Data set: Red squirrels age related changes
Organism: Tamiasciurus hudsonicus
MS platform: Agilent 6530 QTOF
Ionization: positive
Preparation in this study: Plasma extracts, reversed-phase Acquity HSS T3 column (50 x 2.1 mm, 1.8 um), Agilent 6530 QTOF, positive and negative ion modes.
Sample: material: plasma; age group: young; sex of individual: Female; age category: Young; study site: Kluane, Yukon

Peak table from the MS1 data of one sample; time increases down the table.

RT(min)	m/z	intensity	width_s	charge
19.64	231.139	9.0e3	5	1
19.64	140.992	3.1e3	6	-
19.65	277.184	4.5e3	9	-
19.67	333.206	3.4e3	13	-
19.68	435.201	7.7e3	5	1
19.68	565.305	5.7e3	5	1
19.68	237.185	3.3e3	6	-
19.69	983.678	1.4e4	4	1
19.69	357.207	6.1e3	5	1
19.70	414.321	3.1e3	5	-
19.71	317.213	4.4e3	7	-
19.72	311.220	4.2e3	4	-
19.73	295.225	4.0e3	7	-
19.73	333.207	3.2e3	9	-
19.74	301.216	6.8e3	8	1
19.74	285.222	4.3e3	6	-
19.75	396.311	6.5e3	5	1
19.75	529.300	4.2e3	5	-
19.77	513.321	8.3e3	4	1
19.78	291.196	1.5e4	4	1
19.78	359.210	6.4e3	4	-
19.79	267.194	1.0e4	5	-
19.79	399.202	6.0e3	8	1
19.79	479.337	5.1e3	4	1
19.79	501.320	3.7e3	4	-
19.80	227.201	7.6e3	5	-
19.80	237.185	3.8e3	6	-
19.81	435.201	1.3e4	5	1
19.83	359.217	5.5e3	6	1
19.83	325.202	3.3e3	5	-
19.85	357.205	1.2e4	5	-
19.86	235.170	1.5e4	5	1
19.86	221.153	3.6e3	5	-
19.87	239.165	1.5e4	4	1
19.87	441.320	1.1e4	5	1
19.87	372.311	7.5e3	5	-
19.87	263.163	6.4e3	4	1
19.87	419.336	4.5e3	5	-
19.88	648.432	9.5e3	5	1
19.91	295.227	3.7e3	4	-
19.93	291.193	1.9e4	5	1
19.93	251.200	1.1e4	4	1
19.93	375.085	7.1e3	5	1
19.93	353.104	5.6e3	4	1
19.93	249.158	4.0e3	5	-
19.95	279.199	5.2e3	4	-
19.96	265.180	4.3e3	7	-
19.97	311.120	7.3e3	5	1
19.97	264.128	6.3e3	4	-
19.97	167.143	4.0e3	5	-
19.97	280.099	3.8e3	5	-
19.97	323.133	3.8e3	5	-
19.97	587.357	3.6e3	6	1
19.97	321.126	3.5e3	6	1
19.98	301.179	8.5e3	5	-
19.98	185.153	6.9e3	5	-
19.98	296.222	6.0e3	4	-
19.98	420.279	1.4e4	5	1
19.98	443.245	3.5e3	18	1
19.99	367.235	4.4e3	5	-
19.99	295.218	4.1e3	5	-
20.00	194.092	4.8e3	5	-
20.00	393.190	3.2e3	5	-
20.01	366.249	7.6e3	5	-
20.01	433.177	6.2e3	6	-
20.01	434.170	3.3e3	6	-
20.02	331.214	8.3e3	4	1
20.02	719.417	5.2e3	5	1
20.02	401.233	3.4e3	6	-
20.03	339.250	5.8e3	6	-
20.03	299.120	3.9e3	6	-
20.03	565.306	1.9e4	5	1
20.03	606.336	9.5e3	6	1
20.03	445.331	9.3e3	5	1
20.03	463.342	9.2e3	5	-
20.03	622.305	4.5e3	6	1
20.03	612.293	3.7e3	6	1
20.03	379.248	3.2e3	7	1
20.04	597.326	3.4e3	5	-
20.04	598.320	3.1e3	6	1
20.05	287.200	3.9e3	6	-
20.06	596.288	4.3e3	5	-
20.06	309.192	4.0e3	4	-
20.07	307.193	3.2e3	9	-
20.09	249.185	1.4e4	6	1
20.09	330.253	1.3e4	5	-
20.09	356.279	1.0e4	5	1
20.09	331.250	3.9e3	4	-
20.10	372.310	9.5e3	5	-
20.10	158.998	9.1e3	17	-
20.10	189.164	3.5e3	5	-
20.11	289.179	1.8e4	6	1
20.11	126.978	7.4e3	31	-
20.11	145.955	3.8e3	139	-
20.12	354.246	4.7e3	6	-
20.13	143.961	9.7e3	139	-
20.13	239.165	8.3e3	7	1
20.13	184.987	8.1e3	252	-
20.13	267.195	6.2e3	6	-
20.13	227.199	4.2e3	4	-
20.13	261.147	1.6e4	7	1
20.16	522.287	3.1e3	12	-
20.17	464.285	6.5e3	10	1
20.17	291.194	3.9e3	14	1
20.18	462.320	3.7e3	5	-
20.18	186.982	3.6e3	45	-
20.21	305.173	8.7e3	8	-
20.21	259.187	4.9e3	5	-
20.22	399.181	7.3e3	5	1
20.22	129.054	5.1e3	7	1
20.22	147.066	3.5e3	5	-
20.23	365.230	4.2e3	13	-
20.23	365.137	3.1e3	4	-
20.24	301.142	2.0e4	4	1
20.24	167.030	9.0e3	4	-
20.24	279.167	7.1e3	3	-
20.24	149.022	5.6e3	5	-
20.24	357.276	4.7e3	5	-
20.24	295.226	1.2e4	6	1
20.24	277.214	4.9e3	5	1
20.24	330.263	4.8e3	7	-
20.24	766.394	3.7e3	5	1
20.24	333.206	3.4e3	9	-
20.25	241.181	1.8e4	5	1
20.25	181.158	5.0e3	5	-
20.25	227.170	3.8e3	3	-
20.26	351.198	4.3e3	4	-
20.27	195.136	3.1e3	5	-
20.29	140.993	3.2e3	14	-
20.34	403.247	3.9e3	4	-
20.34	385.240	5.6e3	6	1
20.34	415.284	3.8e3	5	1
20.35	425.232	1.5e4	5	1
20.37	950.904	8.5e3	5	-
20.37	955.791	4.3e3	5	1
20.37	955.895	3.3e3	5	-
20.38	950.801	1.0e4	4	-
20.38	953.244	8.8e3	6	-
20.38	955.683	5.8e3	4	-
20.38	953.464	5.5e3	6	-
20.38	951.013	5.2e3	6	-
20.38	951.128	4.4e3	5	-
20.38	957.457	3.9e3	3	-
20.39	953.346	7.1e3	5	-
20.39	297.242	4.8e3	6	-
20.39	279.231	4.2e3	3	-
20.40	315.252	3.3e3	4	-
20.43	369.229	4.7e3	5	1
20.44	404.264	4.8e3	6	-
20.44	244.227	3.6e3	5	1
20.44	367.218	3.2e3	3	-
20.44	295.192	5.2e3	3	1
20.45	251.200	4.8e3	5	-
20.46	291.194	7.8e3	6	-
20.46	365.227	3.9e3	5	-
20.47	343.224	6.4e3	5	1
20.49	443.240	5.9e3	4	1
20.49	413.268	5.7e3	5	1
20.50	391.282	3.9e3	4	-
20.51	499.304	6.5e3	5	1
20.51	423.290	5.7e3	6	-
20.52	631.357	4.4e3	5	1
20.53	636.316	9.5e3	5	1
20.53	416.265	8.9e3	4	1
20.53	614.332	8.1e3	5	1
20.53	596.324	5.0e3	5	1
20.53	200.201	4.5e3	4	-
20.53	613.325	4.4e3	5	-
20.53	437.190	3.5e3	3	1
20.54	205.196	1.8e4	7	1
20.54	631.362	4.1e3	5	1
20.54	110.009	3.1e3	12	-
20.54	205.195	1.8e4	5	1
20.55	251.164	1.7e4	4	1
20.55	229.180	7.1e3	5	-
20.55	422.324	4.0e3	8	-
20.60	431.278	1.2e4	4	-
20.60	356.264	4.3e3	5	-
20.60	373.272	3.3e3	4	1
20.61	994.853	3.8e3	5	-
20.62	455.334	1.2e4	5	1
20.62	990.098	1.0e4	3	-
20.62	301.217	7.8e3	6	1
20.62	992.967	5.9e3	3	-
20.62	997.361	3.5e3	7	-
20.63	365.138	8.4e3	10	-
20.63	992.850	7.4e3	5	-
20.63	990.230	7.1e3	6	-
20.63	990.352	5.1e3	6	-
20.63	994.724	4.5e3	6	2
20.63	995.603	3.9e3	6	-
20.64	995.361	4.2e3	6	-
20.66	365.229	3.3e3	10	1
20.68	359.221	1.9e4	5	1
20.68	319.227	1.3e4	5	1
20.69	339.243	6.3e3	6	-
20.69	339.194	1.1e4	5	1
20.69	415.283	4.2e3	5	1
20.69	675.421	3.2e3	4	1
20.70	317.212	1.5e4	5	1
